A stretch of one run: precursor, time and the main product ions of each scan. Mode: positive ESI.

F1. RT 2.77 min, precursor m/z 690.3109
mass/charge,Abundance
187.1049,565
357.1741,597
448.2028,437
454.2281,413
598.2999,295
624.2982,600
625.2925,288
626.2804,559
626.7776,708
690.3115,999

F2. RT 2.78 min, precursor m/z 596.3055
mass/charge,Abundance
216.1006,772
245.1140,554
273.1193,620
329.1432,381
356.1498,297
374.1685,784
375.1725,271
409.7269,999
410.2253,341
527.2844,275

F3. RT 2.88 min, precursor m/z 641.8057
mass/charge,Abundance
86.0583,228
143.1171,280
144.1253,150
171.0753,165
471.7174,332
472.2199,310
556.7498,999
557.2531,655
557.7581,322
635.8526,148

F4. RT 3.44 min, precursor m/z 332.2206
mass/charge,Abundance
86.0962,359
90.0584,177
93.0464,170
124.1110,999
130.0671,321
166.1580,362
184.1674,175
196.0472,170
290.1775,462
332.2233,546

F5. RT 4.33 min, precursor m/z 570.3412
mass/charge,Abundance
104.1043,142
115.0375,125
129.1077,122
184.0742,999
185.0771,142
383.0141,114
399.1740,122
434.2336,111
452.2350,150
552.3161,133

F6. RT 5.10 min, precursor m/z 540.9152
mass/charge,Abundance
153.0010,248
200.9515,262
210.0635,424
352.9481,613
354.9455,999
379.0330,715
381.0320,707
382.0296,306
538.9172,441
540.9153,424

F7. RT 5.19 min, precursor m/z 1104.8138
mass/charge,Abundance
378.9477,367
540.9164,769
542.9113,855
543.9137,322
544.8954,262
560.8946,672
561.9037,341
562.8958,999
563.8981,735
564.8975,918

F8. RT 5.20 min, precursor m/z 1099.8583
mass/charge,Abundance
538.9161,358
539.9207,84
540.9127,999
541.9131,263
542.9095,496
543.9135,164
544.9113,109
560.8964,172
562.8977,329
564.9016,104

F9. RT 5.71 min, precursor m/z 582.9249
mass/charge,Abundance
168.9954,999
169.9928,325
352.9472,168
354.9605,610
355.9699,154
356.9599,442
379.0301,156
538.9075,256
540.9124,401
542.9136,352

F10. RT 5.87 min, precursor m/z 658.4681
mass/charge,Abundance
105.0702,113
227.1487,103
244.2631,999
245.2685,115
300.9289,107
352.7675,97
419.2339,218
437.1816,152
441.2716,115
466.0418,100

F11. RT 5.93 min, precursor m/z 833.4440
mass/charge,Abundance
64.0512,120
104.1023,225
159.0579,104
184.0736,999
185.0738,222
305.2336,122
337.1632,166
437.1923,583
739.8167,120
831.6909,110

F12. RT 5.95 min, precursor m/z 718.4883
mass/charge,Abundance
304.2864,999
305.2888,228
316.2866,66
337.2285,132
339.2498,312
340.2557,116
354.1763,69
360.8363,67
423.1752,89
435.1583,76

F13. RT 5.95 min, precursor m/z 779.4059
mass/charge,Abundance
178.8757,68
195.8389,72
264.2699,89
288.2919,107
303.2301,999
304.2333,217
321.2390,226
337.1656,64
437.1900,108
466.2558,67

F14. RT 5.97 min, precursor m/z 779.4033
mass/charge,Abundance
199.0847,82
288.2848,198
288.3489,81
296.9041,102
303.2293,999
304.2354,197
321.2422,79
383.2559,78
453.1674,82
566.7628,95

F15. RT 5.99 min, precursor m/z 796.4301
mass/charge,Abundance
245.0748,180
303.2302,999
304.2327,301
305.2369,176
321.2538,154
417.2253,202
420.2522,178
423.0564,147
423.1830,193
513.2192,154

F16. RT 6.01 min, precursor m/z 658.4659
mass/charge,Abundance
143.0726,66
196.8889,64
213.0912,66
244.2637,999
245.2685,255
246.2679,141
277.1749,72
286.1285,68
310.9344,71
339.2468,82

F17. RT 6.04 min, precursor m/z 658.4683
mass/charge,Abundance
135.0773,56
162.0451,58
244.2635,999
245.2663,287
247.0078,52
354.2883,84
401.1031,52
401.8240,59
419.3890,53
437.1921,147

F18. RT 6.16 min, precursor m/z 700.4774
mass/charge,Abundance
268.2636,653
269.2659,188
274.8865,98
286.2746,999
286.3184,137
287.2764,210
288.2880,272
391.1021,85
437.1922,169
681.0761,89

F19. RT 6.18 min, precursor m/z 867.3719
mass/charge,Abundance
437.1955,38
453.1681,999
454.1704,265
455.1700,130

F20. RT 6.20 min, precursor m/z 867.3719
mass/charge,Abundance
437.1904,64
453.1677,999
454.1703,326
455.1680,154
456.1661,41

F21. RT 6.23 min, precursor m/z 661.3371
mass/charge,Abundance
107.0518,163
135.0835,317
209.1155,531
209.1604,140
210.1217,240
325.1782,157
437.1996,999
438.1900,169
493.2655,277
611.9131,149

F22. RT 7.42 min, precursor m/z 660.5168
mass/charge,Abundance
133.0908,89
264.2619,78
317.2102,152
319.2245,999
320.2249,332
321.2224,72
364.2817,996
365.2318,70
365.2841,320
366.2481,72

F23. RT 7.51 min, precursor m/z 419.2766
mass/charge,Abundance
121.0642,72
142.0592,87
173.0955,47
184.0731,44
256.7751,49
270.2870,47
293.1347,103
319.2263,56
336.1990,48
419.2769,999

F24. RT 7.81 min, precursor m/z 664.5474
mass/charge,Abundance
184.0750,124
252.2666,103
264.2657,182
321.2374,999
322.2406,175
363.2463,82
363.2820,84
365.2665,78
366.2968,916
367.3000,313

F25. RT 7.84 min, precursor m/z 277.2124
mass/charge,Abundance
79.0546,113
93.0731,112
106.0664,110
121.0278,233
131.0914,95
149.0218,999
150.0274,120
190.0757,89
218.0991,92
231.2041,97

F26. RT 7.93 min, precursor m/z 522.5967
mass/charge,Abundance
104.1093,126
124.0890,140
140.0667,130
184.0744,215
186.0746,134
224.0168,138
269.1004,128
310.1852,134
396.2216,132
522.6006,999

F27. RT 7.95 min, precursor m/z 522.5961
mass/charge,Abundance
112.0574,129
118.0858,141
132.9828,122
184.0716,380
249.1809,133
285.2719,135
296.1988,137
320.2997,116
329.9085,122
522.5971,999

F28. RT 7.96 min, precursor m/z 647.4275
mass/charge,Abundance
184.0736,999
319.2237,56
321.2384,157
347.2567,150
348.2555,61
349.1812,60
349.2345,81
349.2675,76
350.2651,167
351.2650,70

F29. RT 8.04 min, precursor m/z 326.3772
mass/charge,Abundance
95.0880,163
95.9019,163
96.0908,192
109.0993,230
119.0825,253
163.1116,170
186.2203,348
187.2295,167
324.3637,158
326.3754,999

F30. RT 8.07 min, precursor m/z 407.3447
mass/charge,Abundance
184.0731,999
185.0764,131
263.1626,149
264.2660,842
277.0459,131
361.2323,194
361.2714,141
366.1340,133
371.2218,155
389.3740,131

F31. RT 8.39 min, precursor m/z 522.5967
mass/charge,Abundance
97.0758,63
146.0964,82
215.1043,68
219.1817,60
258.2747,59
270.3159,97
304.2935,57
383.3508,132
438.3951,57
522.5956,999

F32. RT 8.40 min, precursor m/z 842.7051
mass/charge,Abundance
184.0726,999
185.0738,64
186.0732,60
204.0864,119
264.2682,58
265.2745,63
266.2710,60
579.5289,98
659.5908,59
661.6093,142

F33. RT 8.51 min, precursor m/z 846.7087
mass/charge,Abundance
184.0735,999
185.0748,121
186.0774,54
205.0835,59
264.2688,87
645.6342,75
646.6449,62
661.6169,162
662.6114,143
846.7058,69

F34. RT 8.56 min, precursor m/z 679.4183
mass/charge,Abundance
184.0733,586
267.1217,76
331.2097,75
345.2066,129
350.2718,85
351.2560,109
352.2500,87
353.2704,76
433.1785,86
679.4160,999

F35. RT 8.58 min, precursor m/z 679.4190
mass/charge,Abundance
144.0684,46
184.0733,489
185.0734,110
186.0740,47
268.1324,49
295.1137,50
350.2654,52
351.2526,110
496.4052,63
679.4175,999

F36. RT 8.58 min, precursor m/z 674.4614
mass/charge,Abundance
184.0725,384
267.1224,759
323.1853,999
415.1773,266
416.1743,127
433.1860,215
471.2363,312
472.2415,164
489.2565,129
527.2981,288

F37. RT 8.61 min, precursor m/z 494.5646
mass/charge,Abundance
111.0790,116
114.0930,152
173.0798,107
184.0692,256
185.0833,115
228.1441,121
298.2688,110
307.1088,176
375.3466,108
494.5623,999

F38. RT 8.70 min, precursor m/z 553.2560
mass/charge,Abundance
119.0831,103
135.0807,82
258.2840,72
410.3602,72
419.1806,119
419.3198,80
420.1814,99
489.3351,72
550.6318,121
553.2533,999

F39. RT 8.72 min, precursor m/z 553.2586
mass/charge,Abundance
88.0767,88
286.3073,98
311.3144,80
409.3619,137
420.1986,75
459.2574,87
550.6324,171
551.5900,77
551.6285,112
553.2542,999

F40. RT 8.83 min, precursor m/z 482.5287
mass/charge,Abundance
114.0886,131
115.0717,126
134.9639,116
210.1156,118
226.2547,120
254.2839,187
284.3323,147
348.3229,135
464.5172,213
482.5286,999

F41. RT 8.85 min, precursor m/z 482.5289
mass/charge,Abundance
118.0850,309
125.1118,169
184.0739,269
226.2498,222
230.2496,213
254.2828,189
258.2820,198
382.1392,160
464.5208,253
482.5284,999

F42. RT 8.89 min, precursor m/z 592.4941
mass/charge,Abundance
53.0680,150
98.1066,134
101.0706,154
163.1044,143
184.0755,209
298.3106,376
321.2014,198
509.3993,203
590.4531,147
592.4877,999

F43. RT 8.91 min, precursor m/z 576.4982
mass/charge,Abundance
107.0518,145
117.0979,134
177.1121,128
184.0734,230
191.1384,130
219.1752,528
298.3088,371
305.2141,201
439.3767,190
576.4988,999

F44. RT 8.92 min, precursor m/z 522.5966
mass/charge,Abundance
85.1013,18
121.0628,32
125.0836,18
133.0953,20
140.0641,30
147.0757,19
184.0705,47
270.3127,37
334.2081,18
522.5958,999

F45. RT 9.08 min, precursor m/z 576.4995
mass/charge,Abundance
88.0755,54
104.1055,60
184.0738,314
219.1760,631
220.1746,78
298.3113,961
299.3135,199
316.3222,54
321.2402,59
576.4993,999

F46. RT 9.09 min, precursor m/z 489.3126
mass/charge,Abundance
104.0745,194
118.0896,151
126.1192,149
132.0405,154
132.0971,226
269.9720,163
280.9111,167
311.2471,149
487.3636,174
489.3132,999

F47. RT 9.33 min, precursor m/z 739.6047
mass/charge,Abundance
89.1067,62
133.0819,61
184.0802,170
376.3301,88
381.2992,999
382.3001,227
383.2991,71
522.6140,71
551.5254,67
602.5858,62

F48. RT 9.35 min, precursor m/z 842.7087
mass/charge,Abundance
86.0927,65
184.0730,999
185.0758,72
264.2651,109
579.5330,55
644.6367,136
656.5817,56
661.6179,85
663.6454,77
839.6721,78

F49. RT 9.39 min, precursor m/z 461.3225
mass/charge,Abundance
81.0717,118
95.0824,89
99.0599,121
101.0722,89
145.0959,89
166.0984,88
292.1993,101
299.2409,111
310.3037,109
461.3235,999

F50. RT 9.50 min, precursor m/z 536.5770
mass/charge,Abundance
109.1019,100
124.0861,132
207.1731,103
258.2747,109
279.1580,100
282.3181,112
311.2961,162
397.4414,109
520.5986,138
536.5771,999

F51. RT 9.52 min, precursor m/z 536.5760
mass/charge,Abundance
140.0855,86
164.1268,86
184.0734,174
224.1952,96
282.2785,108
282.3207,193
363.1736,88
451.3456,96
520.5831,118
536.5748,999

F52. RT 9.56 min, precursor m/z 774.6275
mass/charge,Abundance
184.0726,999
185.0741,100
264.2659,78
522.5972,115
613.5017,82
633.5842,157
633.6374,100
636.5297,86
673.6306,100
758.5485,103

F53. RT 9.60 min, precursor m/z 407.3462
mass/charge,Abundance
95.0844,168
116.0536,172
172.1147,281
184.0735,999
204.0878,284
264.2667,924
405.1727,176
405.2519,238
405.3025,378
405.3290,170

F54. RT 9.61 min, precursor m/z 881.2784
mass/charge,Abundance
184.0718,275
213.1262,76
227.1991,88
471.1061,999
472.1072,300
473.1045,458
474.1040,172
475.0919,73
605.5526,82
878.6420,84

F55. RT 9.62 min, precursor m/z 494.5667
mass/charge,Abundance
83.0836,43
95.1040,37
100.1116,43
122.0957,37
239.1363,34
242.2891,56
254.2841,38
478.5362,59
492.3915,38
494.5660,999

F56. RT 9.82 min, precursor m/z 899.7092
mass/charge,Abundance
184.0716,117
184.1033,114
262.0519,152
311.2928,157
437.3347,145
522.6042,135
575.2633,122
600.5099,205
643.3693,198
899.7089,999

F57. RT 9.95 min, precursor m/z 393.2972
mass/charge,Abundance
123.1166,178
149.0227,999
150.0267,154
155.1164,268
175.1071,148
184.0724,484
224.1056,154
264.2685,171
265.2671,191
349.3143,150

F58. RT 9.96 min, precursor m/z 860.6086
mass/charge,Abundance
184.0725,999
185.0716,223
207.2127,160
262.2527,668
518.4941,832
519.4950,440
522.6058,199
680.5550,208
842.5923,205
843.5939,194

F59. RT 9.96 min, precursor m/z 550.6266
mass/charge,Abundance
107.0537,107
184.0825,96
185.0805,94
270.2829,100
272.2592,104
278.2448,104
335.2227,125
356.2062,100
492.5471,109
550.6270,999

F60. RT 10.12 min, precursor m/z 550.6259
mass/charge,Abundance
86.1018,85
109.0290,95
111.1166,89
121.0695,89
132.0996,118
177.0935,86
214.1051,85
235.0593,87
282.2789,86
550.6271,999

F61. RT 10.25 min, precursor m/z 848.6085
mass/charge,Abundance
184.0737,999
185.0761,118
250.2557,257
488.4823,83
506.4908,551
507.4956,112
661.6151,188
662.6170,128
830.5981,148
831.5978,84

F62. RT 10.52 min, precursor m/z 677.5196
mass/charge,Abundance
184.0735,999
186.0767,105
252.2708,105
264.2682,146
536.5045,154
537.5089,143
538.5109,109
674.6421,103
675.6055,221
675.6370,97

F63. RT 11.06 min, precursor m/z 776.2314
mass/charge,Abundance
184.0724,999
223.0657,171
281.0475,106
355.0715,214
371.1044,109
372.0996,109
429.0948,101
773.6207,95
774.5565,93
774.6036,86

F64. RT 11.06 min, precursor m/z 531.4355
mass/charge,Abundance
137.0855,462
167.0300,455
259.1154,510
284.2960,565
294.3478,586
475.3395,482
485.4531,475
528.5508,599
529.3602,475
529.4500,999

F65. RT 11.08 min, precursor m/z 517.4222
mass/charge,Abundance
118.0916,544
127.1144,552
165.0907,625
303.2607,723
371.1339,544
471.4120,999
514.5764,650
515.4438,853
515.4916,690
517.4188,755

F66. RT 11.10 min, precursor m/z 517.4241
mass/charge,Abundance
111.1189,458
124.0857,555
143.0086,472
371.3486,520
471.4171,930
515.3518,618
515.4010,687
515.4572,777
515.5378,999
517.4201,708

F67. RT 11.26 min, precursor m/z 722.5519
mass/charge,Abundance
184.0699,102
226.2082,91
266.7343,94
269.1845,100
301.1556,105
469.2256,89
605.5460,101
642.6724,109
720.6457,173
722.5543,999

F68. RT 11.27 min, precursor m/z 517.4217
mass/charge,Abundance
135.1186,463
154.0855,483
191.1408,443
213.1112,483
259.2108,530
270.3141,436
469.3978,778
515.4440,711
515.5365,697
517.4196,999

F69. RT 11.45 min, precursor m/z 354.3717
mass/charge,Abundance
95.0806,119
118.1285,106
150.0902,104
163.1123,138
172.0877,108
198.1884,121
242.2515,115
257.1546,123
312.3246,106
354.3704,999

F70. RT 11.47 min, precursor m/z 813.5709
mass/charge,Abundance
49.0100,42
184.0732,999
184.1096,44
185.0853,81
275.1639,42
297.1583,42
535.2719,137
670.6047,50
676.6439,47
813.5768,201

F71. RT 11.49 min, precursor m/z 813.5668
mass/charge,Abundance
86.0704,53
123.1155,57
184.0727,999
185.0912,53
339.2855,67
534.2467,57
535.2667,196
536.2650,56
753.5580,62
813.5635,241

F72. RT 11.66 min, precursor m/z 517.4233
mass/charge,Abundance
78.0455,569
81.0667,392
114.0996,480
163.1506,392
219.1769,999
270.2753,664
397.3685,430
448.2016,392
514.5333,500
515.4402,506

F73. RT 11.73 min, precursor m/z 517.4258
mass/charge,Abundance
90.0001,635
120.0134,635
124.0853,784
204.0715,710
220.1922,635
270.3375,654
381.2426,794
515.4388,719
515.5387,999
517.4198,868

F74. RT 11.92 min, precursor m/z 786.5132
mass/charge,Abundance
124.0901,209
125.0831,112
164.0079,113
184.0735,999
185.0755,113
227.2057,121
339.2922,142
646.5074,186
743.4518,117
744.4721,132

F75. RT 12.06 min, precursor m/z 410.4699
mass/charge,Abundance
87.0803,216
112.0888,181
120.0807,178
131.0871,196
135.1210,199
184.0707,202
242.2898,190
264.2715,289
368.3785,242
410.4705,999

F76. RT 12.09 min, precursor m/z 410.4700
mass/charge,Abundance
91.0496,130
135.1214,149
181.1877,130
184.0755,143
255.2510,139
264.2762,227
275.2385,151
301.1408,143
320.2493,133
410.4718,999

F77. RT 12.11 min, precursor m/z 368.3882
mass/charge,Abundance
137.1010,126
161.1379,106
203.9949,106
213.1174,138
243.1759,137
247.1643,112
272.1777,106
324.3211,243
366.3967,124
368.3881,999

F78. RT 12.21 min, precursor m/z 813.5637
mass/charge,Abundance
184.0720,999
184.1053,110
185.0749,205
208.1033,112
227.1969,135
535.2635,302
627.5936,114
750.5638,164
810.5982,122
813.5662,309

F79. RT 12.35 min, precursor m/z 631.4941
mass/charge,Abundance
124.0875,254
264.2680,186
265.2698,152
313.2743,177
337.2692,188
528.5259,246
612.5131,148
629.3790,446
629.4711,202
631.4921,999

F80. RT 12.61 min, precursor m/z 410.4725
mass/charge,Abundance
100.0777,145
156.9915,109
158.1943,86
178.1695,99
184.0789,106
186.2177,99
242.2876,88
311.2225,89
408.2614,89
410.4741,999

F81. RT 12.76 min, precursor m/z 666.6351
mass/charge,Abundance
252.2714,263
253.2683,138
264.2666,999
265.2707,153
267.2768,117
283.2809,159
630.6100,130
648.6346,180
649.6240,162
663.6268,126

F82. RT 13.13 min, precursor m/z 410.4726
mass/charge,Abundance
96.0840,148
148.0852,116
172.0849,111
184.0716,263
186.2209,166
206.0927,94
211.0880,99
264.2685,297
285.1779,97
410.4695,999

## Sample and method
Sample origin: Homo sapiens sputum microbiota with fermented food microbes
Acquired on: maXis
Sample: treatment: co-culture with fermented food FF10; material: cystic fibrosis sputum
Study: CF Sputum vs. Food
Tags: sputum
Repository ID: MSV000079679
